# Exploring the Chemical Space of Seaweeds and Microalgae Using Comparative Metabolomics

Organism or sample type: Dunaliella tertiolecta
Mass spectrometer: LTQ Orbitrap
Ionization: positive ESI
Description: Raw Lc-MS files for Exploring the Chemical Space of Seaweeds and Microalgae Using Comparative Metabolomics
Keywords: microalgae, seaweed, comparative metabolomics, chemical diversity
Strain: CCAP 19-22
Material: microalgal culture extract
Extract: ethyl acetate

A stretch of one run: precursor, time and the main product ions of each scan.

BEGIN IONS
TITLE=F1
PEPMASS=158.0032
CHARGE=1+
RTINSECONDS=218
58.9614 6
64.9406 6
70.0788 6
78.9970 9
81.8890 6
92.9378 6
97.0075 14
106.9921 29
119.0049 6
125.0026 18
125.8658 8
148.1329 7
156.0748 7
158.0029 100
END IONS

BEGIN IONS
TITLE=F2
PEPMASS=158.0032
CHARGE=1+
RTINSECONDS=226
90.9984 9
97.0077 16
106.9919 27
107.9560 7
125.0024 22
125.9427 8
139.8899 7
158.0028 100
END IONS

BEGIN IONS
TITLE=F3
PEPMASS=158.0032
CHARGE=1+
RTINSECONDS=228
52.0464 5
62.0157 6
66.8839 6
85.9616 6
93.8609 6
97.0079 10
101.9862 6
106.9920 23
109.0119 6
111.9521 7
125.0028 18
130.1010 6
143.0932 5
158.0028 100
END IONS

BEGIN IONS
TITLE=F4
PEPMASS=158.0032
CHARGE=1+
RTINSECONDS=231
69.0643 6
73.0877 6
78.9593 7
78.9974 10
80.1143 5
81.0135 7
90.8792 5
97.0075 14
106.9922 25
125.0027 15
151.8741 7
153.8446 5
155.0124 7
158.0028 100
END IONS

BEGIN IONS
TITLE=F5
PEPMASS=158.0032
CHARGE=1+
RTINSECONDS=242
60.0440 6
74.0563 6
78.9969 10
97.0077 14
98.9211 6
106.9921 26
112.8929 7
118.9218 6
125.0024 11
125.8647 7
140.9819 6
153.8801 7
156.1866 6
158.0027 100
END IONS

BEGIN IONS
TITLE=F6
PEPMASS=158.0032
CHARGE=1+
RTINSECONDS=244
70.0086 6
70.0102 5
72.1068 6
80.0653 6
85.0960 5
88.9903 5
97.0079 12
99.9300 5
105.9993 5
106.9921 24
117.0318 5
125.0026 15
138.8826 5
158.0028 100
END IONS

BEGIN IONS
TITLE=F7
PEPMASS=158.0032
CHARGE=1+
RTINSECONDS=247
68.0900 7
74.0050 6
78.9971 9
80.1010 5
97.0076 10
106.9920 22
125.0028 16
138.0700 6
149.0720 6
149.0891 6
149.0924 6
158.0029 100
END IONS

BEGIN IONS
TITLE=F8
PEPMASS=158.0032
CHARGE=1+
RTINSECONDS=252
54.0107 6
61.0047 5
78.9972 7
97.0074 8
106.9920 27
111.9490 6
123.0220 6
125.0027 14
140.9677 5
158.0028 100
END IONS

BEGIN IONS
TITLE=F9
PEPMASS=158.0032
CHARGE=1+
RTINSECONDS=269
63.8882 7
65.0505 6
78.8931 6
78.9970 9
86.9466 7
91.0142 5
97.0077 11
106.9921 18
118.1111 6
125.0027 21
138.9639 7
144.1620 7
158.0027 100
END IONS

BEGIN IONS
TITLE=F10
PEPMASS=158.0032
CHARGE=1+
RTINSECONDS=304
53.0021 7
59.0640 6
71.8819 5
73.8798 5
78.9970 11
92.9540 6
97.0077 12
106.8622 6
106.9920 20
108.1408 6
111.0501 7
125.0022 14
137.9768 7
158.0028 100
END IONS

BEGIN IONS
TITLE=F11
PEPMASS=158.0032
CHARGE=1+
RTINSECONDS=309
52.9504 7
54.0239 6
56.9542 6
60.0037 6
70.0088 8
80.9706 6
89.9504 7
97.0078 12
106.9919 24
109.9770 7
113.9101 7
119.9976 7
125.0025 12
158.0026 100
END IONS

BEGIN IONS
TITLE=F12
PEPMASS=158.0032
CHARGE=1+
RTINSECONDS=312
74.9888 6
86.0316 7
88.9681 7
97.0077 12
106.9918 21
107.8798 6
125.0027 12
125.8360 7
132.9144 6
150.8868 6
158.0027 100
END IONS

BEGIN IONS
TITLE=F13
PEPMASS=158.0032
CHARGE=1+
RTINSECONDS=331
60.0766 6
84.0886 6
84.0906 7
92.1017 7
97.0076 10
106.9922 21
114.1068 7
115.9978 8
117.9383 7
125.0024 14
134.8377 9
139.1072 7
145.8209 6
158.0029 100
END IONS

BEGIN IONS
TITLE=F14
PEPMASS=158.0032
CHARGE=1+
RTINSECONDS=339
54.9952 5
60.9598 6
64.0210 5
78.9971 7
87.0239 7
106.9919 16
107.0113 5
125.0027 13
125.1595 7
135.8969 6
136.8380 6
158.0028 100
END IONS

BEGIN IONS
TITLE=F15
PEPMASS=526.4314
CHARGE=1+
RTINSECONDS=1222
161.1963 5
199.0058 6
223.8067 6
258.0899 11
284.0664 18
327.2008 100
328.9689 8
335.0529 6
379.6531 5
391.2839 18
439.3388 5
460.1705 5
508.9637 5
514.4158 6
END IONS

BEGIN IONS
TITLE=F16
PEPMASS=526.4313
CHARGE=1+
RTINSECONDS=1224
158.9736 6
194.0186 5
204.8149 8
215.2668 6
258.0711 7
258.1795 11
284.0659 20
302.3628 7
327.2010 100
373.2837 7
391.2840 23
418.4962 10
438.0277 6
472.4390 8
END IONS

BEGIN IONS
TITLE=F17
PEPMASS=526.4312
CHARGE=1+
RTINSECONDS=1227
161.1857 5
187.2149 5
249.9072 7
251.8533 7
258.1396 7
258.1774 9
274.2744 8
284.0669 20
300.2329 6
327.2007 100
373.3168 8
426.6573 6
472.4830 10
508.0242 6
END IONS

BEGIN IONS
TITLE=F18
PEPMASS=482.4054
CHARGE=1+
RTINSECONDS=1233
161.1766 6
186.7841 6
197.8957 6
198.9860 8
251.8396 6
258.1160 9
283.1746 100
284.0666 19
335.0460 7
373.3057 7
391.2847 19
447.7139 7
456.4332 6
472.4641 9
END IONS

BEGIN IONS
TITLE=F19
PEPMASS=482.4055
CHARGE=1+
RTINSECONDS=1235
125.8620 8
170.9883 7
204.8235 9
258.0892 8
258.1295 7
258.1376 10
258.1949 12
283.1749 100
284.0666 20
287.7105 6
335.0500 10
375.0797 9
391.2823 22
432.1345 7
END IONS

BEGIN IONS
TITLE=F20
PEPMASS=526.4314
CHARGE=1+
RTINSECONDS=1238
199.2323 7
204.8203 7
205.0538 6
223.8368 6
251.8516 8
258.1617 11
284.0666 24
302.3509 7
305.0453 6
327.2006 100
328.9467 7
357.3356 6
368.0816 6
373.2707 7
END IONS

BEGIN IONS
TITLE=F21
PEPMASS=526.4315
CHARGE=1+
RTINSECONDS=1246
204.8164 7
249.8857 5
258.1749 6
284.0655 15
307.0470 4
327.2007 100
328.9441 7
358.2961 4
366.9092 4
391.2835 20
409.1504 4
472.4355 7
503.7579 4
506.7005 6
END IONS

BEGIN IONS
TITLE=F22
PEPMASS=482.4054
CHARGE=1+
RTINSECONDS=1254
195.0881 6
204.8211 5
247.9710 4
258.1554 6
258.2849 5
283.1745 100
284.0662 17
328.9702 5
364.1758 4
365.2468 5
470.1733 4
472.4380 5
END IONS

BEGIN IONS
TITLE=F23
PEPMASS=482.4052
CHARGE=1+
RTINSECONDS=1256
198.9910 8
255.0852 6
258.2252 7
263.8401 6
274.2409 7
283.1747 100
284.0664 22
284.3564 7
302.3490 7
335.0136 7
391.2837 21
418.4774 8
428.4967 6
472.4214 8
END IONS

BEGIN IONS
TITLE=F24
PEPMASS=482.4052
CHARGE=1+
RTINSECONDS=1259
161.1824 7
249.8748 7
258.1362 8
258.1597 7
274.2323 7
283.1747 100
284.0663 23
302.3406 7
356.0210 7
391.2831 25
418.4661 10
439.1458 7
460.8721 7
472.4071 8
END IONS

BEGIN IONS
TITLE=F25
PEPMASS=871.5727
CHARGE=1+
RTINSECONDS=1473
251.9023 28
258.1929 28
284.0668 77
295.1276 26
329.0127 29
373.3193 32
391.2836 100
472.4821 42
473.7103 24
593.2709 38
594.2781 47
599.2902 26
644.8664 47
647.4040 24
END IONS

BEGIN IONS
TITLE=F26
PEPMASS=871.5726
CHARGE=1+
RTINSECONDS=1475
251.9020 25
258.1678 23
284.0665 80
329.0149 25
382.0245 23
391.2833 100
460.1897 26
537.5394 24
593.2744 37
594.2780 42
642.6749 26
644.8707 42
697.6756 24
748.5800 26
END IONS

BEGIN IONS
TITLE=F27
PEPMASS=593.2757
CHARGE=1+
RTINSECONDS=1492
161.2023 4
204.8344 4
249.8924 4
284.0666 12
311.1366 5
373.2966 6
383.6564 4
391.2832 16
418.5047 5
464.4044 4
472.4530 6
473.2252 5
533.2536 100
593.2747 91
END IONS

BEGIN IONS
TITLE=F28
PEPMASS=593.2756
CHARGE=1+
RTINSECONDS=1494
258.0886 3
258.1914 4
258.2730 4
284.0661 10
302.3717 3
328.9994 4
391.2841 7
418.5049 4
472.4548 3
533.2537 100
537.5482 3
564.8201 3
593.2744 97
END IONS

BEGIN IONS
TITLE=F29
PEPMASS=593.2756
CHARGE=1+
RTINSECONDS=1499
258.1507 3
258.2127 3
284.0668 8
302.3502 4
391.2842 8
418.4780 4
472.4203 3
533.2533 99
593.2744 100
END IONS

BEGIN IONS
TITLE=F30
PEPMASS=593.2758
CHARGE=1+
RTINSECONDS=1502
154.9819 4
249.9131 4
251.8877 5
258.1906 6
258.2262 4
284.0666 12
328.1909 4
328.9969 4
391.2845 12
391.3342 6
472.4927 5
533.2537 100
583.7429 4
593.2747 90
END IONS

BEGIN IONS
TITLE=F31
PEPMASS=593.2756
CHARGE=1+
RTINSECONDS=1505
161.2076 7
204.7695 7
251.8874 8
258.1849 10
284.0659 21
335.0561 7
369.9297 7
373.3139 8
391.2835 25
391.3351 23
533.2530 100
537.5713 9
545.8898 7
593.2742 79
END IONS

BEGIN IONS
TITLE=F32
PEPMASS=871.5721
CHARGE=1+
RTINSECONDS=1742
249.8716 45
258.0674 38
284.0663 100
373.2616 35
391.3288 40
418.4684 39
447.8499 32
472.4132 38
503.7507 38
524.2438 36
644.9059 44
734.1708 36
751.8278 33
793.1326 33
END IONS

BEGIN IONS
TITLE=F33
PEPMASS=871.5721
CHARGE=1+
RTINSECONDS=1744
251.2538 29
252.9202 30
258.1151 35
284.0669 100
343.0670 31
347.3730 36
616.4387 31
617.0550 32
644.9407 58
720.2010 30
754.6525 30
763.9011 30
805.2661 31
861.6077 30
END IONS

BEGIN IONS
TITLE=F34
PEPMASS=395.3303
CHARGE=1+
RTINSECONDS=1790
199.1482 10
204.7616 28
237.1629 11
251.1788 43
253.1952 12
269.1892 21
269.2258 23
284.0668 17
293.2255 92
307.2415 44
311.2358 100
325.2520 22
335.2719 22
337.2893 10
END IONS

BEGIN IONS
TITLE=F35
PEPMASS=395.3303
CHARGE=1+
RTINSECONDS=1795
185.1319 10
204.7617 35
237.1634 12
251.1790 40
253.1949 12
265.1946 11
269.1892 25
269.2258 26
284.0661 20
293.2254 78
307.2418 43
311.2361 100
325.2522 16
335.2720 13
END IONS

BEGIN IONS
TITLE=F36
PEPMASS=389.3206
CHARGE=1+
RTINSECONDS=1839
204.7571 16
204.7664 40
209.1324 16
223.1484 16
235.1478 9
249.1637 100
249.8855 8
250.1703 16
251.1795 58
258.1729 8
263.1792 8
284.0665 27
291.2112 10
305.2291 8
END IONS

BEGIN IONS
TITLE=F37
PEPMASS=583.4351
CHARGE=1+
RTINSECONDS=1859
199.0681 10
204.7634 41
204.8479 10
258.2211 9
284.0665 24
329.0723 8
335.2580 11
418.4559 10
473.3754 31
491.3870 100
509.3983 20
537.4866 8
547.4091 9
583.4346 15
END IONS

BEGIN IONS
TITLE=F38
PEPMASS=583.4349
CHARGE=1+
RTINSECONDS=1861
204.7559 17
204.7653 40
251.9345 10
258.2076 12
258.2281 8
274.2556 8
284.0658 25
418.5028 11
472.4499 13
473.3773 41
491.3878 100
509.3979 26
547.4171 9
583.4326 23
END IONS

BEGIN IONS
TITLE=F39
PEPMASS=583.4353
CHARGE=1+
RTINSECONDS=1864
204.7608 16
204.7699 40
236.0947 8
236.2065 9
249.8940 9
258.1658 9
284.0671 23
329.0514 9
335.2579 10
473.3766 37
491.3871 100
509.3974 27
547.4155 11
583.4345 26
END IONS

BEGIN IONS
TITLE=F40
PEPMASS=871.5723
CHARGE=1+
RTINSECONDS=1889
258.1335 44
258.1511 38
284.0673 100
329.0564 48
373.2653 53
447.8783 39
472.4139 47
617.0314 44
644.9446 59
708.9857 38
800.3707 35
805.2971 44
839.8439 47
840.7803 44
END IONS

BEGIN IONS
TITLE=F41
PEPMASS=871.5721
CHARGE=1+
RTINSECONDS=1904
258.0078 28
258.2076 39
284.0670 100
302.3715 39
373.2971 30
417.0201 28
418.5075 33
447.8294 26
472.4543 38
537.5494 38
596.0580 26
616.4521 30
644.8804 67
816.7460 27
END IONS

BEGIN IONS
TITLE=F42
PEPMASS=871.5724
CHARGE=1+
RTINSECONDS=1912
251.9447 33
258.0234 25
284.0663 100
329.0725 37
405.1279 25
418.4462 42
440.2488 25
472.3866 33
567.6602 25
644.9778 70
688.3487 28
724.1041 31
748.0381 27
818.5092 28
END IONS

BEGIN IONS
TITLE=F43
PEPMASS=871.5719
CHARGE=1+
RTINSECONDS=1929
249.8848 40
258.1899 75
258.2298 46
284.0662 100
418.4899 33
472.4377 44
503.9078 35
603.6815 36
617.0573 37
627.9496 37
644.9952 81
736.3383 34
792.4540 33
821.9490 33
END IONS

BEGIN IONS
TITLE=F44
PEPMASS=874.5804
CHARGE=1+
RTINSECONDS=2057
258.1217 7
258.1693 6
269.9777 6
284.0664 20
302.3401 6
426.2791 6
443.7060 7
447.7182 6
472.4028 6
481.7681 6
491.0600 7
559.1985 5
644.7148 10
874.5793 100
END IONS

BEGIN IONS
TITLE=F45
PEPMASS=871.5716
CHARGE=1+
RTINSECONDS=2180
258.1416 29
258.1863 37
258.2436 37
258.2727 44
258.2814 33
284.0667 100
373.3044 36
426.4247 31
495.9823 31
503.9443 29
630.3945 32
644.8087 66
805.3505 39
831.8866 30
END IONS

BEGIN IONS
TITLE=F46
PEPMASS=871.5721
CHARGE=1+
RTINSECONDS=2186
258.1462 35
284.0667 100
292.0405 29
296.2755 32
322.9185 31
389.9395 30
429.8676 33
463.8676 29
516.5947 28
652.0366 33
736.6752 35
781.4117 36
805.3600 56
840.7735 46
END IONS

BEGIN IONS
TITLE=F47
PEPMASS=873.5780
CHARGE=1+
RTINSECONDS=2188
258.1322 6
284.0666 17
329.0030 6
373.2906 5
447.8088 7
472.4451 6
509.4596 5
537.5356 6
563.4763 5
632.2696 5
644.8380 9
704.0024 5
715.6594 6
873.5779 100
END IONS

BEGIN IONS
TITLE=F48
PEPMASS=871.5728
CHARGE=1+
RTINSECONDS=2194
252.1838 27
258.0940 29
274.2294 32
282.1533 28
284.0668 100
472.4066 44
520.5281 31
537.4927 40
595.2843 34
644.8202 36
789.8313 31
817.5367 29
819.0905 30
865.7578 32
END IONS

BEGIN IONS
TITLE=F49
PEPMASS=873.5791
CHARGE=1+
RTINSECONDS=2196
258.0054 7
258.1604 9
274.2501 7
284.0672 21
302.3590 8
373.2868 9
472.4382 11
537.5244 10
644.8036 16
749.4250 7
760.9591 7
839.8909 7
857.4768 7
873.5773 100
END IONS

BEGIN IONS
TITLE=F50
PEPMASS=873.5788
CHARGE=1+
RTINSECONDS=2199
258.1278 9
258.1963 8
274.2277 7
284.0663 22
328.9808 8
335.0005 8
418.4580 9
644.8005 10
729.2260 8
773.5739 7
777.2325 7
805.3608 9
840.8109 7
873.5761 100
END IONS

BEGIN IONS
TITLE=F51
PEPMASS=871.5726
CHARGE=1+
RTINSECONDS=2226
258.1307 32
258.2001 31
274.2671 30
284.0668 100
335.0485 32
373.3084 35
472.1440 28
472.4699 34
479.7210 29
601.4818 35
617.1032 33
644.7775 50
805.3708 39
819.0952 35
END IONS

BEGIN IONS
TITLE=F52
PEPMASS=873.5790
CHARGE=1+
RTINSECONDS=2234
258.1635 11
258.2351 7
284.0671 25
331.9014 8
373.3250 10
447.7574 7
472.4874 8
537.5892 9
644.7663 11
715.7230 8
749.8030 7
839.9734 7
860.8629 7
873.5773 100
END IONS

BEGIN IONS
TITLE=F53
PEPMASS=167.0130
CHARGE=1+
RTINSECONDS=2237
56.9885 3
60.9939 3
71.0166 3
84.9597 97
111.9410 4
118.1213 3
119.8874 3
125.8653 4
125.9862 100
131.0684 4
143.9967 40
153.1896 3
167.0126 8
END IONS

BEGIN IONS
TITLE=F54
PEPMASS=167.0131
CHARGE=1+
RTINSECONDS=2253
67.9817 4
84.9598 98
91.0086 5
92.9112 4
98.9568 5
101.0462 4
101.8516 4
125.9126 3
125.9863 100
143.9968 41
155.0236 4
167.0127 8
END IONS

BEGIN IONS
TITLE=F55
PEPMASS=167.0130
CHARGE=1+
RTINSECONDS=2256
66.9498 5
68.9946 5
70.0643 4
74.9132 6
84.9597 100
104.0921 5
110.9591 5
125.9862 95
129.8568 5
143.9968 42
145.9218 5
160.9465 5
161.0451 4
167.0124 7
END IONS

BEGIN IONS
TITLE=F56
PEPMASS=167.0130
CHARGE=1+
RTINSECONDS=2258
50.9116 6
54.0459 6
80.1130 5
82.8894 6
84.9598 83
91.8843 6
102.9703 7
108.9097 6
114.9595 6
121.8758 6
125.9862 100
143.9968 41
153.0108 7
END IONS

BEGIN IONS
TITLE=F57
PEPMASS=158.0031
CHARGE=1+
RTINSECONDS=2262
50.9927 3
59.9182 2
61.0364 2
78.9971 7
93.0503 2
97.0077 14
106.9920 27
112.9803 2
125.0026 17
125.8547 2
130.0078 5
134.0319 2
158.0027 100
END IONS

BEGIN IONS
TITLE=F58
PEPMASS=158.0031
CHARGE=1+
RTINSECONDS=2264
60.9332 2
61.0683 3
62.0695 2
63.0591 2
78.9971 9
84.9295 3
91.0154 2
97.0076 16
106.9920 28
125.0025 20
130.0078 5
133.0416 2
153.0872 2
158.0027 100
END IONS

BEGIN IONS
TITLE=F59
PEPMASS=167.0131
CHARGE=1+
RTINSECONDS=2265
53.0300 7
57.0308 5
76.8787 7
80.0725 7
81.0123 6
84.9597 88
85.9919 6
100.0909 6
100.1252 6
125.9862 100
129.8510 6
143.9968 40
END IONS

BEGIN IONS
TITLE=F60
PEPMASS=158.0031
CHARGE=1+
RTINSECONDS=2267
64.0767 2
78.9972 8
82.0194 3
86.0776 2
87.8782 2
97.0076 18
104.8524 2
106.9920 32
125.0025 20
130.0083 3
143.8136 2
145.1333 2
148.0181 2
158.0027 100
END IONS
